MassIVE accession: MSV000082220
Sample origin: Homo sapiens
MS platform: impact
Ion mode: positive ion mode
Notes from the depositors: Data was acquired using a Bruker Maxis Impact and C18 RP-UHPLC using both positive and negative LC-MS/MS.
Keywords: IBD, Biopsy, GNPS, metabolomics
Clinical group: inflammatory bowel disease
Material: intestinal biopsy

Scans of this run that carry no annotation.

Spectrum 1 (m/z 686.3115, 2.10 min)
abundant (> 50 %): 686.3046 398.2343
less abundant (15–50 %): 399.2356 301.1835 244.1622
low abundance (≤ 15 %): 622.0223 302.1825 245.1660 226.1545 155.0816 129.1010

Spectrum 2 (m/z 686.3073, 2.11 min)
abundant (> 50 %): 686.3073 398.2344
less abundant (15–50 %): 399.2368 301.1833 244.1623
low abundance (≤ 15 %): 622.0183 602.0159 513.2563 443.1581 400.2347 380.2278 302.1887 289.0813 283.1773 270.1042 245.1647 226.1525 174.0541 155.0786 147.1109 146.0665 127.0854 70.0663

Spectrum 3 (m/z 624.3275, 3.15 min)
abundant (> 50 %): 622.0196
low abundance (≤ 15 %): 558.0070 541.0009 539.9974 477.9818 475.9866 455.9810 415.9663 413.9706 393.9640

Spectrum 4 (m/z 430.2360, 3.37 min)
abundant (> 50 %): 216.1200
less abundant (15–50 %): 159.0624
low abundance (≤ 15 %): 430.2378 242.1360 217.1223 124.1201 123.1142 115.0379 102.0916 99.0433

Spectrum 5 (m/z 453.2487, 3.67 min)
abundant (> 50 %): 450.2369
less abundant (15–50 %): 450.7381
low abundance (≤ 15 %): 451.7462 451.2387 308.1667 209.0993 160.0443 143.1153 129.1019 120.0791 110.0689 86.0939

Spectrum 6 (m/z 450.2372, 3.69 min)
abundant (> 50 %): 450.2374
less abundant (15–50 %): 447.7305 447.2284
low abundance (≤ 15 %): 448.2364 277.0909 233.0664 133.0836

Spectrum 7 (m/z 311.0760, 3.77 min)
abundant (> 50 %): 156.0744
less abundant (15–50 %): 311.0761 156.0086 108.0437
low abundance (≤ 15 %): 247.1175 246.0993 245.0994 236.0294 231.0802 230.0772 218.0208 173.0555 158.0788 158.0043 157.0770 157.0477 157.0089 155.0642 154.0592 141.0519 127.0489 126.0619 110.0564 109.0474 93.0562 92.0480

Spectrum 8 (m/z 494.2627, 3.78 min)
abundant (> 50 %): 494.2614
low abundance (≤ 15 %): 492.7511 492.2614 491.7559 491.2553 218.0945 174.0643 144.0750 133.0847 120.0811 86.0970

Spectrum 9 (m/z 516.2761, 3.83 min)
abundant (> 50 %): 516.2756
low abundance (≤ 15 %): 514.2734 513.7677 513.2651 277.0960 177.1089 144.0771 133.0838

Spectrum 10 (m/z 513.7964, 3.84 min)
abundant (> 50 %): 133.0847 89.0577

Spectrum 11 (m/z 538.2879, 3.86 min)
abundant (> 50 %): 538.2881
low abundance (≤ 15 %): 536.2800 535.7784 535.2804 221.1383 177.1154 144.0724 133.0844 89.0593

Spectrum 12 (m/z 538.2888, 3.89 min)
abundant (> 50 %): 538.2891
less abundant (15–50 %): 133.0864
low abundance (≤ 15 %): 535.7812 535.2706 177.1112 144.0739 102.0667 89.0624 87.0428

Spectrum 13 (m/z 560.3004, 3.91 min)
abundant (> 50 %): 560.3019
low abundance (≤ 15 %): 558.2968 557.7961 557.2900 227.1728 144.0754 133.0871 89.0584

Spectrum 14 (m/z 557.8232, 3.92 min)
abundant (> 50 %): 177.1053 144.0755 136.0759 133.0813 89.0594

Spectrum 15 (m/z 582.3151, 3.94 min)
abundant (> 50 %): 582.3143
low abundance (≤ 15 %): 580.3027 579.8030 579.3070 569.3048 557.2969 177.1085 166.0879 144.0751 133.0826 89.0593

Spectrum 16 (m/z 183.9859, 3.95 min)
abundant (> 50 %): 165.9751
less abundant (15–50 %): 122.0036 108.0010
low abundance (≤ 15 %): 167.9692 166.9814 138.9640 136.0215 130.0377

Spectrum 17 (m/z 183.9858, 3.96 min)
abundant (> 50 %): 165.9755
less abundant (15–50 %): 122.0033 108.0019
low abundance (≤ 15 %): 176.9759 167.9723 166.9787 139.9679 138.9654 132.9948 130.0383 123.0098

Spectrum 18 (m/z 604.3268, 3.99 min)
abundant (> 50 %): 604.3265
low abundance (≤ 15 %): 602.3158 601.8174 601.3241 177.1089 166.0866 144.0744 136.0733 133.0847 102.0677 89.0584

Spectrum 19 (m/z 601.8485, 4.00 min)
abundant (> 50 %): 133.0837
less abundant (15–50 %): 177.1101 124.0783 102.0677 89.0582
low abundance (≤ 15 %): 80.0552

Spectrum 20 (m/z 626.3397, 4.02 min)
abundant (> 50 %): 626.3394 623.0219
less abundant (15–50 %): 624.0222
low abundance (≤ 15 %): 624.3298 623.8305 623.3292 622.0201 560.0096 559.0099 558.0004 542.0016 540.9984 539.9996 478.9879 477.9775 476.9866 475.9890 456.9841 416.9689 415.9679 394.9691 393.9641 351.9542 331.9468 221.1329 177.1119 144.0739 133.0835

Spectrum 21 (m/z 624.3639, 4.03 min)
abundant (> 50 %): 622.0191
low abundance (≤ 15 %): 558.0076 540.9987 539.9976 477.9814 475.9861 455.9804 415.9667 413.9697 393.9629

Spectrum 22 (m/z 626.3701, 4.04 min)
abundant (> 50 %): 623.0220
less abundant (15–50 %): 624.0247
low abundance (≤ 15 %): 622.0207 559.0106 542.0045 540.9993 540.0031 478.9873 477.9797 476.9873 475.9868 456.9787 455.9764 416.9700 415.9635 414.9609 394.9677 393.9656 351.9510 331.9435 287.9431 269.9319 177.1105 133.0836 124.0784 89.0586

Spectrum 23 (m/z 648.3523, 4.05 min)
abundant (> 50 %): 648.3518
low abundance (≤ 15 %): 646.3396 645.8365 645.3419 221.1340 177.1101 166.0858 144.0761 133.0843 129.0996

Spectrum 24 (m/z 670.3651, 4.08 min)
abundant (> 50 %): 670.3665
low abundance (≤ 15 %): 668.3566 667.8536 667.3618 622.0168 221.1354 210.1104 188.0981 177.1113 166.0872 144.0760 133.0842 89.0587

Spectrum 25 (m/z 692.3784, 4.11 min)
abundant (> 50 %): 692.3776
low abundance (≤ 15 %): 689.8729 689.3624 188.1014 177.1105 173.1273 144.0757 133.0842 129.0989 124.0810 120.0794 102.0660 89.0598

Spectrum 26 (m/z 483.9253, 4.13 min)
abundant (> 50 %): 483.9223 482.2511 481.9172
less abundant (15–50 %): 177.1097 133.0838 124.0801
low abundance (≤ 15 %): 321.1175 277.0938 233.0659 218.0977 161.0663 144.0733 89.0578

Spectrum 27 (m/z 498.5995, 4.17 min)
abundant (> 50 %): 498.6007 496.9281 496.5923 89.0584
less abundant (15–50 %): 177.1095 133.0840
low abundance (≤ 15 %): 262.1191 207.0529 178.1143 166.0892 146.0911 144.0760 138.0308 124.0793 102.0670 80.0531

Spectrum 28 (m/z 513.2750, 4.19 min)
abundant (> 50 %): 513.2731 511.2681
less abundant (15–50 %): 511.6015 177.1123 144.0744 133.0835 89.0595
low abundance (≤ 15 %): 496.9229 496.5833 437.2262 365.1462 277.0897 262.1192 240.1097 233.0677 188.0970 166.0868 160.0430 124.0806

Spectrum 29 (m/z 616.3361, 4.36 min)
abundant (> 50 %): 616.3343 133.0842 89.0599
less abundant (15–50 %): 614.3304 613.9905 558.0112 539.9954 477.9823 177.1104 166.0868 144.0734 124.0798 102.0667
low abundance (≤ 15 %): 614.6578 613.3429 569.3033 481.2546 479.2433 475.9886 413.9669 393.9649 221.1342 188.0989 168.1046 155.1031 146.0892 134.0876 80.0544

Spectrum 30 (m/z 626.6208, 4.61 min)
abundant (> 50 %): 623.0229
less abundant (15–50 %): 624.0222 133.0844
low abundance (≤ 15 %): 625.0303 622.0214 560.0125 559.0108 542.0042 541.0010 539.9941 478.9848 477.9802 476.9830 414.9796 394.9675 351.9553 332.9503 289.9427 188.1027 177.1107 166.0891 146.0913 144.0768 131.0669 124.0795 102.0666 89.0597 80.0543
